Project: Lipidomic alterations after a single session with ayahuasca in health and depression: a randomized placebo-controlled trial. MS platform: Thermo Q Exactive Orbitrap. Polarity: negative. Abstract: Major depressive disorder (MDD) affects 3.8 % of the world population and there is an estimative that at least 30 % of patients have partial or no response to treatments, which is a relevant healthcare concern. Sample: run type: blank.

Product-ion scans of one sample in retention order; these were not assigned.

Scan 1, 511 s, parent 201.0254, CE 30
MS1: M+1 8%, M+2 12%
[201.025, 179] [199.170, 46] [174.992, 53] [159.015, 47] [157.035, 76] [59.014, 999]

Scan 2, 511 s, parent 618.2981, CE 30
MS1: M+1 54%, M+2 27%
[467.253, 58] [466.255, 63] [228.984, 71] [227.987, 77] [226.987, 97] [61.988, 999]

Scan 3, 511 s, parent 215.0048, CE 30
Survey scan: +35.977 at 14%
[174.992, 561] [154.947, 176] [59.014, 999]

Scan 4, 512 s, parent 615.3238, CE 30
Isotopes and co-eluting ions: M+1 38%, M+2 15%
[556.305, 175] [555.303, 310] [466.254, 199] [465.253, 536] [244.997, 45] [227.987, 160] [226.987, 999] [210.955, 48] [208.976, 111]

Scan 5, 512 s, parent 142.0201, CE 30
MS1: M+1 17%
[59.014, 999]

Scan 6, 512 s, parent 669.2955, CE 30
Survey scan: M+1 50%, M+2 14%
[112.986, 999] [68.996, 361] [61.988, 59]

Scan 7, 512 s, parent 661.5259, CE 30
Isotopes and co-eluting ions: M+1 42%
[256.236, 142] [255.233, 999] [61.988, 75]

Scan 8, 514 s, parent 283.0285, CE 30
[281.249, 376] [202.987, 114] [202.028, 208] [201.025, 999] [157.035, 66] [59.014, 571]

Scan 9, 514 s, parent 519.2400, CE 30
[112.986, 999] [68.996, 426]

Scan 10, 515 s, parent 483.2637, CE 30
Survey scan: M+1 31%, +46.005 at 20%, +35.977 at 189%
[483.265, 66] [172.958, 96] [155.947, 91] [154.947, 999] [78.919, 57] [61.988, 153] [59.014, 107]

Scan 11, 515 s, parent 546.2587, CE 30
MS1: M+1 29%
[463.277, 56] [156.943, 62] [155.947, 52] [154.947, 145] [141.017, 127] [61.988, 999] [59.014, 124]

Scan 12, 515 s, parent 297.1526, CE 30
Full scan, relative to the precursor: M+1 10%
[297.153, 211] [217.003, 999] [174.992, 205] [59.014, 387]

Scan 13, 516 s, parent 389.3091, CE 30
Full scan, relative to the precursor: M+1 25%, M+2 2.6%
[59.014, 999]

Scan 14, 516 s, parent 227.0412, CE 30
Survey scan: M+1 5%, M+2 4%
[59.014, 999]

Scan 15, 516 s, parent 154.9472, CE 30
[154.947, 549] [113.061, 46] [59.014, 999]

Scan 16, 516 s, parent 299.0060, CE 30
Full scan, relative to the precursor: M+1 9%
[297.153, 61] [218.006, 74] [217.003, 999] [174.992, 225] [59.014, 549]

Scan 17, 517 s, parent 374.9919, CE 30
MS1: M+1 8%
[314.873, 58] [274.880, 43] [226.986, 70] [218.006, 67] [217.003, 999] [174.992, 198] [61.988, 44] [59.014, 385]

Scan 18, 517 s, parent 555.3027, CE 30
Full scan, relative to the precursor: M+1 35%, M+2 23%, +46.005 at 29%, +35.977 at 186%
[555.301, 74] [466.254, 207] [465.253, 530] [447.242, 42] [244.997, 61] [227.987, 164] [226.987, 999] [210.955, 83] [208.976, 160] [61.988, 87] [59.014, 66]

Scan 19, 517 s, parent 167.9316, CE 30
[166.051, 58] [153.006, 58] [150.988, 90] [149.009, 170] [125.097, 179] [94.980, 90] [84.951, 99] [82.954, 999] [76.970, 201] [61.988, 739]

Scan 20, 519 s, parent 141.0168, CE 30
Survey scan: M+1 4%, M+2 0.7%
[59.014, 999]

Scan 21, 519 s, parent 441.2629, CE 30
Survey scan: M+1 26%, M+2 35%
[217.002, 999] [202.987, 872] [66.922, 490] [61.988, 843] [59.014, 739]

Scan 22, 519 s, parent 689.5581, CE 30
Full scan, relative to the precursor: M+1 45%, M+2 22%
[284.267, 162] [283.264, 999] [281.249, 40] [61.988, 269]

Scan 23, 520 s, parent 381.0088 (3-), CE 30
[299.006, 42] [283.264, 93] [218.006, 73] [217.003, 999] [174.992, 54]

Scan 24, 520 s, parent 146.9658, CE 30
[61.988, 999]

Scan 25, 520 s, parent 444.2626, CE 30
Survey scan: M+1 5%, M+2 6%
[61.988, 48] [59.014, 999]

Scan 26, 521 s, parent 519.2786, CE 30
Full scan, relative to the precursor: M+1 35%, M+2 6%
[112.986, 999] [68.996, 386]

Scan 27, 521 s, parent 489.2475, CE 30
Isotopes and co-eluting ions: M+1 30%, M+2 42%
[84.951, 90] [82.954, 999]

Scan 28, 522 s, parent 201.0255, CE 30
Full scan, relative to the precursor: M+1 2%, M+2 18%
[201.025, 177] [159.015, 44] [157.035, 81] [59.014, 999]

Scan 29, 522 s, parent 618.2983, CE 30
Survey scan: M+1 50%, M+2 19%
[557.302, 45] [556.305, 51] [467.253, 69] [466.255, 80] [228.984, 90] [227.987, 90] [226.987, 145] [61.988, 999]

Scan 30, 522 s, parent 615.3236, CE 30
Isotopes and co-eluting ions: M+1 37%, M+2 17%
[556.304, 140] [555.303, 250] [466.255, 202] [465.253, 503] [244.997, 40] [227.987, 152] [226.987, 999] [210.955, 65] [208.976, 118]
